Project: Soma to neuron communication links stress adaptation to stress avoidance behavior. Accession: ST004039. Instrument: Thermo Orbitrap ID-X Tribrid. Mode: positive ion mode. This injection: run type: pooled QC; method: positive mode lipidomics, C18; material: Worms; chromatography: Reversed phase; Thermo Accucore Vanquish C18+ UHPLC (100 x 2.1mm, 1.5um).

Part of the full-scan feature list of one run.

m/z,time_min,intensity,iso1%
325.2737,16.19,2.3e5,-
741.5545,16.22,1.1e6,-
840.6475,16.22,7.0e5,50
784.5852,16.22,3.9e5,57
341.3048,16.22,3.6e5,-
681.4846,16.22,3.6e5,35
643.5300,16.22,3.2e5,-
418.2436,16.22,2.7e5,-
744.5512,16.22,2.1e5,-
424.2541,16.22,1.5e5,-
655.6237,16.24,1.9e5,-
450.3062,16.24,1.9e5,-
506.3324,16.24,1.8e5,-
753.5878,16.24,1.4e5,-
672.6503,16.27,3.9e5,-
676.5303,16.27,2.8e5,-
794.5669,16.27,2.6e5,46
658.5620,16.27,1.8e5,-
700.6814,16.27,1.6e5,-
760.5851,16.30,1.6e6,46
818.6714,16.30,1.2e6,50
800.6528,16.30,4.4e5,46
951.7011,16.30,1.7e5,59
770.6062,16.30,1.5e5,-
633.6158,16.32,7.2e5,39
704.5593,16.32,6.8e5,44
966.7718,16.32,3.7e5,61
1198.0897,16.32,3.2e5,-
768.5909,16.32,3.0e5,49
575.5033,16.32,2.5e5,-
857.6712,16.32,2.5e5,49
570.5463,16.32,1.7e5,-
724.4887,16.35,1.2e6,49
1488.1732,16.35,1.2e6,90
766.5718,16.35,9.8e5,40
790.6320,16.35,5.9e5,41
299.2578,16.35,2.9e5,-
604.5783,16.35,2.7e5,-
844.6465,16.35,2.6e5,-
852.6482,16.35,2.6e5,70
690.6035,16.35,2.6e5,-
667.5277,16.35,2.4e5,-
850.6294,16.35,2.3e5,53
845.7107,16.35,1.5e5,-
674.5717,16.37,1.1e6,44
810.6006,16.37,5.2e5,52
886.7001,16.37,1.8e5,-
702.6026,16.37,1.8e5,-
1462.1576,16.40,1.1e6,82
860.6846,16.40,5.6e5,54
824.6127,16.40,4.5e5,55
832.6910,16.40,3.5e5,-
796.6187,16.40,2.7e5,60
761.6164,16.40,2.6e5,-
740.5822,16.42,1.3e6,51
787.6682,16.42,1.1e6,51
740.5564,16.42,7.9e5,40
768.6133,16.42,6.0e5,55
1436.1415,16.42,5.9e5,85
745.5377,16.42,1.7e5,-
625.5596,16.45,3.6e5,-
822.6003,16.50,1.3e6,55
784.7023,16.50,1.1e6,-
770.6519,16.50,5.5e5,50
742.6559,16.50,3.4e5,-
648.5562,16.50,2.4e5,45
890.6501,16.50,2.2e5,51
683.5819,16.52,1.1e6,43
726.6240,16.52,1.1e6,51
511.5084,16.52,1.1e6,30
580.5663,16.52,5.5e5,36
1474.1579,16.52,4.9e5,88
1486.1568,16.52,3.4e5,100
702.5670,16.55,5.7e5,42
871.6979,16.55,4.9e5,-
840.6463,16.55,4.5e5,61
858.7026,16.55,4.3e5,-
1490.1517,16.55,4.2e5,101
1415.1561,16.55,2.8e5,-
772.6296,16.55,2.4e5,-
790.6320,16.57,9.6e5,41
831.6945,16.57,6.4e5,58
1340.1449,16.57,6.0e5,117
632.5589,16.57,5.5e5,50
655.6346,16.57,3.9e5,53
668.6303,16.57,3.7e5,-
788.6287,16.57,2.1e5,-
583.5407,16.60,9.4e5,40
798.6004,16.60,8.2e5,43
770.6061,16.60,7.0e5,61
768.5898,16.60,6.5e5,49
568.5299,16.60,3.8e5,-
1482.1234,16.60,2.9e5,92
465.4665,16.60,2.9e5,-
393.2910,16.60,2.0e5,-
283.1542,16.60,1.6e5,-
547.4697,16.63,9.3e5,40
612.5943,16.63,3.8e5,57
339.2892,16.63,1.9e5,-
325.2735,16.63,1.9e5,-
598.5408,16.63,1.8e5,-
448.2542,16.63,1.6e5,-
626.5359,16.63,1.5e5,-
379.2159,16.63,1.4e5,-
413.2662,16.65,7.1e5,22
629.5120,16.65,5.9e5,48
652.5879,16.65,5.3e5,37
846.6598,16.65,1.5e5,-
636.5561,16.65,1.4e5,-
664.5852,16.68,6.1e5,53
687.6610,16.68,4.6e5,-
750.5582,16.68,4.1e5,-
866.6628,16.68,3.0e5,56
432.2955,16.68,2.8e5,-
843.6948,16.68,1.5e5,-
674.5717,16.70,9.3e5,46
804.6114,16.70,6.0e5,46
478.3891,16.70,5.9e5,-
610.6246,16.70,5.6e5,-
809.6505,16.70,4.6e5,55
352.2330,16.70,2.8e5,-
810.6011,16.70,2.2e5,-
782.6062,16.70,1.6e5,-
781.5353,16.70,1.6e5,-
786.6007,16.73,1.1e6,45
766.5979,16.73,9.3e5,48
565.5666,16.73,9.1e5,44
776.5798,16.73,7.7e5,48
832.6866,16.73,5.2e5,-
794.6291,16.73,4.7e5,58
842.6626,16.73,4.3e5,65
1024.7325,16.73,4.2e5,65
589.5189,16.73,3.4e5,-
821.6978,16.73,2.8e5,-
623.6199,16.73,2.0e5,-
449.3376,16.73,1.7e5,37
746.6059,16.75,1.4e6,48
540.5350,16.75,8.8e5,40
849.7057,16.75,7.8e5,55
817.6083,16.75,3.2e5,26
706.5747,16.78,6.0e5,36
782.6494,16.78,4.5e5,65
845.7185,16.78,2.3e5,-
822.6419,16.78,1.8e5,72
1492.1672,16.80,6.7e5,100
1488.1714,16.80,5.3e5,94
833.7106,16.80,3.4e5,67
786.6358,16.80,3.1e5,-
662.5715,16.80,2.8e5,63
777.6494,16.80,2.6e5,-
878.6639,16.80,2.0e5,85
869.6758,16.80,1.6e5,61
591.5704,16.80,1.5e5,-
762.6369,16.80,1.4e5,-
754.5718,16.83,1.2e6,55
548.5038,16.83,5.8e5,38
874.7006,16.83,2.4e5,59
875.7325,16.83,2.1e5,-
1486.1559,16.83,2.0e5,76
771.6091,16.83,2.0e5,-
652.5511,16.83,1.8e5,47
839.6606,16.85,8.0e5,52
716.5823,16.85,1.8e5,51
798.6009,16.88,4.3e5,43
674.5719,16.90,1.0e6,49
854.6658,16.93,5.7e5,50
745.6212,16.93,4.2e5,51
678.5667,16.93,3.6e5,41
464.2854,16.93,3.0e5,-
748.5852,16.93,2.9e5,52
884.6736,16.93,2.3e5,52
414.2697,16.93,1.7e5,-
706.5979,16.93,1.7e5,-
650.5719,16.96,1.6e6,45
678.6035,16.96,3.3e5,-
655.5273,16.96,3.0e5,-
877.7446,16.96,2.8e5,-
772.6663,16.96,1.5e5,-
866.6630,16.98,2.6e5,-
740.5561,16.98,1.7e5,-
643.5273,17.01,9.0e5,48
666.6033,17.01,8.2e5,43
1131.9715,17.01,6.5e5,82
824.6163,17.01,5.0e5,53
780.5878,17.01,4.5e5,43
577.4802,17.01,4.1e5,-
339.2892,17.01,3.9e5,-
1155.0472,17.01,3.3e5,-
659.4837,17.01,2.1e5,-
612.5562,17.03,1.3e6,35
775.6320,17.03,6.0e5,53
742.5982,17.03,3.9e5,48
306.1911,17.03,2.9e5,-
329.1570,17.03,1.4e5,-
728.5825,17.06,1.3e6,49
746.6086,17.06,1.0e6,-
756.6134,17.06,4.9e5,48
788.6531,17.06,4.6e5,47
450.4306,17.06,4.3e5,-
617.5115,17.06,3.9e5,41
582.5818,17.06,2.3e5,-
800.6171,17.06,1.9e5,58
294.1911,17.06,1.7e5,-
640.5520,17.08,2.1e5,41
662.5720,17.11,1.4e6,49
350.2174,17.11,4.7e5,-
690.6032,17.11,2.7e5,-
386.2538,17.11,2.2e5,-
603.5340,17.11,2.1e5,54
667.5271,17.11,2.0e5,-
770.6064,17.11,1.8e5,-
346.2224,17.13,5.1e5,-
334.2225,17.13,3.5e5,-
796.5827,17.13,3.0e5,-
348.2381,17.13,2.9e5,-
764.5739,17.13,2.7e5,-
446.2748,17.13,2.2e5,-
300.1806,17.13,1.8e5,-
290.1962,17.13,1.8e5,-
748.5847,17.13,1.7e5,-
886.6898,17.13,1.7e5,70
433.2544,17.13,1.7e5,-
725.3967,17.16,6.8e5,30
766.5715,17.16,4.2e5,58
652.5521,17.16,3.3e5,-
332.2068,17.16,3.0e5,-
434.2748,17.16,2.5e5,-
842.6630,17.18,1.4e6,55
576.5715,17.18,9.8e5,51
789.6841,17.18,8.1e5,55
1368.1758,17.18,6.9e5,82
812.6162,17.18,5.2e5,58
681.6866,17.18,4.2e5,-
616.5643,17.18,3.6e5,-
304.1755,17.18,2.2e5,-
711.6973,17.21,1.5e6,49
682.6454,17.21,1.0e6,53
804.6477,17.21,7.8e5,53
725.7129,17.21,5.1e5,72
627.6126,17.21,4.6e5,-
664.5874,17.21,4.6e5,35
697.6824,17.21,2.3e5,-
1399.1894,17.21,1.6e5,-
783.6819,17.24,1.4e6,43
812.7338,17.24,9.0e5,46
686.5928,17.24,8.3e5,47
768.6711,17.24,7.9e5,57
1270.1603,17.24,5.5e5,94
826.7494,17.24,3.5e5,53
651.5561,17.24,3.3e5,-
494.2960,17.24,1.9e5,-
676.5873,17.26,6.5e5,51
819.6951,17.26,3.9e5,59
788.6528,17.26,3.7e5,-
714.6241,17.26,3.6e5,45
669.5666,17.26,3.6e5,37
698.6656,17.29,4.0e5,51
691.5484,17.29,2.5e5,47
846.7020,17.31,5.4e5,46
823.6661,17.31,4.6e5,44
678.6003,17.31,3.0e5,-
666.5669,17.31,2.6e5,-
553.5919,17.31,1.8e5,-
719.6159,17.34,1.7e6,51
784.7389,17.34,1.6e6,55
638.5718,17.34,9.2e5,-
753.6711,17.34,5.7e5,-
798.7545,17.34,4.5e5,53
525.5605,17.34,4.3e5,-
782.7232,17.34,4.0e5,-
489.5393,17.34,2.6e5,-
770.7225,17.34,2.6e5,47
756.7079,17.34,2.2e5,56
650.6083,17.34,1.7e5,-
794.6079,17.36,1.7e6,60
770.6056,17.36,4.9e5,51
834.7103,17.36,3.7e5,26
796.6653,17.39,1.4e6,51
770.6290,17.39,1.0e6,58
836.6581,17.39,1.0e6,53
859.7342,17.39,7.7e5,64
892.6787,17.39,1.5e5,-
626.5720,17.41,7.7e5,50
584.5978,17.41,3.9e5,-
646.5769,17.41,3.4e5,-
1492.2017,17.41,2.0e5,-
631.5272,17.41,1.9e5,-
1490.1879,17.41,1.8e5,-
654.6034,17.41,1.7e5,-
539.5398,17.44,9.3e5,-
704.5824,17.44,3.8e5,47
832.6719,17.44,1.7e5,-
732.6134,17.44,1.5e5,-
413.2662,17.46,5.7e5,-
853.6764,17.46,3.6e5,46
654.5669,17.46,2.1e5,38
638.5721,17.49,1.3e6,41
643.5273,17.49,4.4e5,39
868.6809,17.49,3.3e5,55
822.5984,17.49,1.8e5,-
582.5821,17.49,1.4e5,-
846.7027,17.51,1.5e6,58
762.6010,17.51,3.8e5,52
759.6373,17.51,3.2e5,46
666.6039,17.51,2.1e5,-
686.5930,17.54,5.3e5,46
714.6250,17.54,2.4e5,53
669.5662,17.54,2.4e5,-
768.6133,17.54,1.9e5,-
691.5485,17.54,1.8e5,-
856.6792,17.54,1.5e5,48
769.5869,17.56,8.0e5,49
772.6214,17.56,6.2e5,53
885.7031,17.56,1.6e5,-
620.5977,17.59,7.6e5,47
666.5670,17.59,6.5e5,42
768.5878,17.59,5.5e5,-
718.5981,17.59,5.0e5,48
694.5986,17.59,3.7e5,45
730.5982,17.59,2.8e5,54
692.5824,17.59,2.4e5,-
653.5911,17.59,2.0e5,-
758.6285,17.59,1.9e5,-
603.5347,17.59,1.5e5,-
830.6635,17.62,1.1e6,61
664.5877,17.62,4.6e5,42
832.2406,17.62,3.4e5,-
596.5977,17.64,1.2e6,42
800.6609,17.64,1.2e6,49
841.6872,17.64,4.0e5,-
870.7393,17.64,3.8e5,-
784.6235,17.67,3.8e5,56
692.6171,17.67,2.1e5,-
626.6082,17.69,7.7e5,39
769.6663,17.69,7.2e5,44
798.7181,17.69,6.6e5,53
816.7035,17.69,4.9e5,-
733.5948,17.69,4.8e5,50
681.5858,17.69,3.3e5,-
810.5983,17.69,2.7e5,-
798.6822,17.69,2.4e5,-
784.7026,17.69,1.9e5,-
826.6321,17.72,5.3e5,54
780.5878,17.72,2.1e5,-
466.3010,17.74,1.9e5,-
695.7024,17.77,1.7e6,51
666.6509,17.77,1.5e6,45
653.6556,17.77,1.1e6,48
803.7000,17.77,9.3e5,56
709.7181,17.77,6.5e5,48
1052.7640,17.77,3.0e5,-
681.6868,17.77,2.3e5,-
683.6660,17.79,8.9e5,52
725.7132,17.79,6.8e5,40
696.6620,17.79,3.6e5,42
642.5668,17.79,3.4e5,-
739.7286,17.79,2.8e5,-
670.5978,17.79,2.0e5,-
657.5430,17.82,5.7e5,41
680.6188,17.82,5.5e5,43
368.2279,17.82,1.5e5,-
858.6604,17.84,6.3e5,65
886.6920,17.84,4.5e5,-
682.5991,17.84,2.7e5,51
928.7390,17.84,1.6e5,-
815.7000,17.87,1.6e6,52
692.6162,17.87,9.8e5,51
654.5670,17.87,5.7e5,48
715.6923,17.87,5.5e5,50
796.6237,17.87,4.1e5,58
626.5719,17.87,3.1e5,-
640.6242,17.89,1.6e6,44
611.5721,17.89,1.5e6,42
575.5010,17.89,1.2e6,36
654.6396,17.89,4.8e5,-
596.5613,17.89,4.6e5,-
850.6740,17.89,4.4e5,68
744.6137,17.89,4.2e5,63
848.7285,17.89,4.0e5,28
810.6813,17.89,3.7e5,-
772.6449,17.89,2.7e5,65
493.4980,17.89,1.9e5,-
617.5498,17.89,1.9e5,-
888.7049,17.89,1.8e5,-
680.5823,17.92,1.0e6,49
708.6140,17.92,5.8e5,54
810.5984,17.92,2.3e5,49
844.6788,17.97,8.3e5,55
867.6924,17.97,4.1e5,58
814.6322,17.97,3.5e5,49
593.5981,17.97,3.3e5,45
818.6635,17.97,3.0e5,56
678.6032,17.97,2.0e5,-
680.7029,17.97,1.5e5,-
860.7181,18.00,1.5e6,56
776.6166,18.00,1.5e5,-
318.2275,18.00,1.5e5,-
877.7364,18.07,4.4e5,58
786.6396,18.07,1.7e5,52
674.6055,18.10,1.6e6,47
